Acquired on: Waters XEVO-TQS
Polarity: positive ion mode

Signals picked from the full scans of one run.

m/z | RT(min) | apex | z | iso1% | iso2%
196.700 | 2.87 | 2.6e6 | - | - | -
183.829 | 2.91 | 3.2e6 | - | - | -
200.030 | 2.91 | 2.2e6 | - | - | -
188.055 | 2.91 | 2.0e6 | - | - | -
147.967 | 2.94 | 3.1e6 | - | - | -
187.991 | 2.94 | 2.9e6 | - | - | -
237.940 | 2.94 | 2.6e6 | - | - | -
128.947 | 2.94 | 2.6e6 | - | - | -
140.410 | 2.94 | 2.2e6 | - | - | -
145.405 | 2.97 | 3.6e7 | - | - | -
59.331 | 2.97 | 3.2e7 | - | - | -
60.100 | 2.97 | 3.0e7 | - | - | -
58.691 | 2.97 | 3.0e7 | - | - | -
60.164 | 2.97 | 2.7e7 | - | - | -
60.228 | 2.97 | 2.5e7 | - | - | -
58.627 | 2.97 | 2.5e7 | - | - | -
59.587 | 2.97 | 1.8e7 | - | - | -
58.499 | 2.97 | 1.4e7 | - | - | -
55.873 | 2.97 | 9.1e6 | - | - | -
56.065 | 2.97 | 8.9e6 | - | - | -
56.129 | 2.97 | 7.8e6 | - | - | -
55.745 | 2.97 | 6.5e6 | - | - | -
55.552 | 2.97 | 6.1e6 | - | - | -
83.092 | 2.97 | 6.0e6 | - | - | -
147.519 | 2.97 | 5.4e6 | - | - | -
221.803 | 2.97 | 5.3e6 | - | - | -
222.251 | 2.97 | 4.9e6 | - | - | -
221.867 | 2.97 | 4.7e6 | - | - | -
60.932 | 2.97 | 4.6e6 | - | - | -
56.385 | 2.97 | 4.5e6 | - | - | -
188.888 | 2.97 | 4.5e6 | - | - | -
83.284 | 2.97 | 4.3e6 | - | - | -
83.156 | 2.97 | 3.8e6 | - | - | -
61.253 | 2.97 | 3.6e6 | - | - | -
184.341 | 2.97 | 3.5e6 | - | - | -
82.772 | 2.97 | 3.4e6 | - | - | -
60.548 | 2.97 | 3.2e6 | - | - | -
111.463 | 2.97 | 3.1e6 | - | - | -
178.001 | 2.97 | 2.9e6 | - | - | -
199.518 | 2.97 | 2.8e6 | - | - | -
110.631 | 2.97 | 2.6e6 | - | - | -
221.611 | 2.97 | 2.6e6 | - | - | -
147.583 | 2.97 | 2.4e6 | - | - | -
189.400 | 2.97 | 2.2e6 | - | - | -
336.999 | 2.97 | 2.0e6 | - | - | -
148.159 | 2.97 | 1.8e6 | - | - | -
59.779 | 3.01 | 2.5e7 | - | - | -
60.420 | 3.01 | 9.5e6 | - | - | -
56.321 | 3.01 | 6.9e6 | - | - | -
56.193 | 3.01 | 6.6e6 | - | - | -
222.187 | 3.01 | 5.7e6 | - | - | -
222.315 | 3.01 | 5.0e6 | - | - | -
138.617 | 3.01 | 4.1e6 | - | - | -
60.484 | 3.01 | 3.4e6 | - | - | -
138.553 | 3.01 | 3.2e6 | - | - | -
83.348 | 3.01 | 3.0e6 | - | - | -
189.016 | 3.01 | 2.9e6 | - | - | -
143.996 | 3.01 | 2.9e6 | - | - | -
147.647 | 3.01 | 2.9e6 | - | - | -
74.190 | 3.01 | 2.8e6 | - | - | -
196.828 | 3.01 | 2.7e6 | - | - | -
172.110 | 3.01 | 2.7e6 | - | - | -
189.272 | 3.01 | 2.6e6 | - | - | -
197.341 | 3.01 | 2.5e6 | - | - | -
58.883 | 3.04 | 3.7e7 | - | - | -
181.139 | 3.04 | 3.7e7 | - | - | -
59.011 | 3.04 | 3.7e7 | - | - | -
59.139 | 3.04 | 3.6e7 | - | - | -
59.075 | 3.04 | 3.5e7 | - | - | -
58.819 | 3.04 | 3.4e7 | - | - | -
59.203 | 3.04 | 3.3e7 | - | - | -
58.755 | 3.04 | 3.3e7 | - | - | -
59.267 | 3.04 | 3.0e7 | - | - | -
59.908 | 3.04 | 2.8e7 | - | - | -
59.715 | 3.04 | 2.5e7 | - | - | -
59.395 | 3.04 | 2.3e7 | - | - | -
60.292 | 3.04 | 2.2e7 | - | - | -
59.651 | 3.04 | 2.1e7 | - | - | -
145.469 | 3.04 | 2.0e7 | - | - | -
179.538 | 3.04 | 1.7e7 | - | - | -
60.356 | 3.04 | 1.6e7 | - | - | -
59.523 | 3.04 | 1.5e7 | - | - | -
59.459 | 3.04 | 1.3e7 | - | - | -
147.454 | 3.04 | 1.3e7 | - | - | -
145.533 | 3.04 | 1.1e7 | - | - | -
179.602 | 3.04 | 9.7e6 | - | - | -
180.371 | 3.04 | 8.5e6 | - | - | -
56.001 | 3.04 | 8.5e6 | - | - | -
55.809 | 3.04 | 7.7e6 | - | - | -
55.681 | 3.04 | 7.0e6 | - | - | -
58.434 | 3.04 | 6.9e6 | - | - | -
56.257 | 3.04 | 6.9e6 | - | - | -
222.123 | 3.04 | 5.5e6 | - | - | -
58.370 | 3.04 | 5.4e6 | - | - | -
61.124 | 3.04 | 5.2e6 | - | - | -
222.443 | 3.04 | 4.3e6 | - | - | -
61.060 | 3.04 | 4.3e6 | - | - | -
183.701 | 3.04 | 3.9e6 | - | - | -
164.425 | 3.04 | 3.8e6 | - | - | -
222.379 | 3.04 | 3.7e6 | - | - | -
58.306 | 3.04 | 3.5e6 | - | - | -
60.804 | 3.04 | 3.4e6 | - | - | -
83.220 | 3.04 | 3.3e6 | - | - | -
177.937 | 3.04 | 3.1e6 | - | - | -
184.533 | 3.04 | 3.1e6 | - | - | -
61.317 | 3.04 | 3.1e6 | - | - | -
178.129 | 3.04 | 2.9e6 | - | - | -
82.900 | 3.04 | 2.9e6 | - | - | -
61.188 | 3.04 | 2.9e6 | - | - | -
183.765 | 3.04 | 2.9e6 | - | - | -
237.684 | 3.04 | 2.7e6 | - | - | -
174.159 | 3.04 | 2.1e6 | - | - | -
238.132 | 3.04 | 2.0e6 | - | - | -
144.252 | 3.08 | 7.4e6 | - | - | -
221.675 | 3.08 | 4.9e6 | - | - | -
188.183 | 3.08 | 3.7e6 | - | - | -
149.888 | 3.08 | 3.4e6 | - | - | -
82.964 | 3.08 | 3.3e6 | - | - | -
73.998 | 3.08 | 2.1e6 | - | - | -
279.690 | 3.08 | 2.1e6 | - | - | -
183.637 | 3.11 | 2.0e6 | - | - | -
139.834 | 3.14 | 7.5e6 | - | - | -
189.592 | 3.14 | 2.5e6 | - | - | -
199.838 | 3.14 | 1.9e6 | - | - | -
139.770 | 3.18 | 7.8e6 | - | - | -
139.577 | 3.18 | 6.9e6 | - | - | -
200.094 | 3.18 | 2.6e6 | - | - | -
200.222 | 3.18 | 2.2e6 | - | - | -
140.090 | 3.21 | 8.5e6 | - | - | -
284.749 | 3.21 | 3.9e6 | - | - | -
278.538 | 3.21 | 3.3e6 | - | - | -
284.941 | 3.21 | 2.4e6 | - | - | -
139.449 | 3.25 | 5.7e6 | - | - | -
129.075 | 3.25 | 2.8e6 | - | - | -
250.875 | 3.28 | 1.9e6 | - | - | -
56.001 | 3.31 | 9.2e6 | - | - | -
56.065 | 3.31 | 8.9e6 | - | - | -
226.285 | 3.31 | 7.1e6 | - | - | -
225.901 | 3.31 | 5.3e6 | - | - | -
226.349 | 3.31 | 5.2e6 | - | - | -
225.965 | 3.31 | 5.1e6 | - | - | -
226.093 | 3.31 | 5.0e6 | - | - | -
225.837 | 3.31 | 4.9e6 | - | - | -
83.156 | 3.31 | 3.7e6 | - | - | -
226.670 | 3.31 | 3.6e6 | - | - | -
149.824 | 3.31 | 3.1e6 | - | - | -
157.893 | 3.31 | 3.0e6 | - | - | -
235.378 | 3.31 | 2.8e6 | - | - | -
198.557 | 3.31 | 2.7e6 | - | - | -
336.743 | 3.31 | 2.0e6 | - | - | -
58.883 | 3.35 | 3.7e7 | - | - | -
59.075 | 3.35 | 3.7e7 | - | - | -
59.203 | 3.35 | 3.4e7 | - | - | -
59.267 | 3.35 | 3.3e7 | - | - | -
58.691 | 3.35 | 3.2e7 | - | - | -
60.036 | 3.35 | 3.0e7 | - | - | -
60.100 | 3.35 | 2.8e7 | - | - | -
59.972 | 3.35 | 2.6e7 | - | - | -
59.715 | 3.35 | 2.4e7 | - | - | -
58.563 | 3.35 | 2.1e7 | - | - | -
58.499 | 3.35 | 1.2e7 | - | - | -
147.454 | 3.35 | 1.1e7 | - | - | -
58.434 | 3.35 | 9.6e6 | - | - | -
55.873 | 3.35 | 9.3e6 | - | - | -
56.129 | 3.35 | 9.0e6 | - | - | -
55.937 | 3.35 | 8.9e6 | - | - | -
55.809 | 3.35 | 8.0e6 | - | - | -
55.745 | 3.35 | 7.2e6 | - | - | -
147.519 | 3.35 | 5.0e6 | - | - | -
83.092 | 3.35 | 5.0e6 | - | - | -
82.964 | 3.35 | 4.3e6 | - | - | -
56.385 | 3.35 | 4.3e6 | - | - | -
221.803 | 3.35 | 4.1e6 | - | - | -
83.284 | 3.35 | 3.9e6 | - | - | -
221.867 | 3.35 | 3.7e6 | - | - | -
162.504 | 3.35 | 3.6e6 | - | - | -
197.021 | 3.35 | 2.4e6 | - | - | -
145.405 | 3.38 | 3.3e7 | - | - | -
59.587 | 3.38 | 1.8e7 | - | - | -
59.459 | 3.38 | 1.3e7 | - | - | -
56.321 | 3.38 | 6.7e6 | - | - | -
180.243 | 3.38 | 6.1e6 | - | - | -
60.676 | 3.38 | 4.1e6 | - | - | -
58.306 | 3.38 | 4.0e6 | - | - | -
60.548 | 3.38 | 3.9e6 | - | - | -
150.016 | 3.38 | 3.9e6 | - | - | -
221.611 | 3.38 | 3.8e6 | - | - | -
221.739 | 3.38 | 3.8e6 | - | - | -
233.393 | 3.38 | 3.6e6 | - | - | -
178.193 | 3.38 | 3.5e6 | - | - | -
182.420 | 3.38 | 3.3e6 | - | - | -
55.488 | 3.38 | 3.2e6 | - | - | -
269.445 | 3.38 | 2.9e6 | - | - | -
189.400 | 3.38 | 2.7e6 | - | - | -
188.824 | 3.38 | 2.4e6 | - | - | -
285.581 | 3.38 | 2.3e6 | - | - | -
143.996 | 3.38 | 2.2e6 | - | - | -
147.839 | 3.38 | 2.2e6 | - | - | -
250.747 | 3.38 | 2.2e6 | - | - | -
147.583 | 3.38 | 2.0e6 | - | - | -
